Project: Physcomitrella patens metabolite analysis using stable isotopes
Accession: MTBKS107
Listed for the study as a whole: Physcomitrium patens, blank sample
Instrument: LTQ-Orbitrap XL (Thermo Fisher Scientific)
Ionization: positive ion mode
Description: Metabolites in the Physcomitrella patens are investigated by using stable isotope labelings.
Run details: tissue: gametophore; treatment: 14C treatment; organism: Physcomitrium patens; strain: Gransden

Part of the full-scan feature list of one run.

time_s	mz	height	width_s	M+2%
2834	593.281	3.6e5	275	-
2836	677.460	1.6e5	18	-
2836	678.464	1.6e5	18	42
2839	676.457	1.5e5	15	-
2841	689.460	3.3e5	13	-
2841	688.457	3.1e5	13	-
2841	690.464	3.0e5	13	-
2841	691.467	2.6e5	15	-
2841	687.453	2.3e5	13	-
2841	692.470	2.0e5	15	40
2841	686.450	1.6e5	13	-
2843	586.434	2.9e5	16	-
2843	587.437	2.9e5	16	-
2843	585.430	2.8e5	18	-
2843	605.448	1.8e5	20	-
2843	602.438	1.4e5	22	-
2845	584.427	2.7e5	20	-
2845	583.424	2.7e5	31	-
2845	588.441	2.2e5	16	-
2845	604.445	1.9e5	20	-
2845	603.441	1.9e5	22	-
2845	589.444	1.7e5	16	-
2845	606.451	1.5e5	18	-
2861	663.452	1.8e5	16	-
2861	609.400	1.6e5	16	-
2861	662.448	1.6e5	16	-
2861	664.455	1.5e5	16	-
2884	795.502	2.4e5	14	59
2884	794.499	2.2e5	17	-
2884	830.539	1.9e5	19	59
2884	793.495	1.8e5	17	-
2884	828.533	1.5e5	19	-
2886	829.536	1.9e5	19	-
2889	731.505	2.9e5	17	-
2889	732.508	2.8e5	15	-
2889	730.501	2.7e5	20	-
2889	733.512	2.4e5	15	49
2889	729.498	2.2e5	17	-
2889	728.495	1.5e5	17	-
2894	663.506	5.3e5	39	13
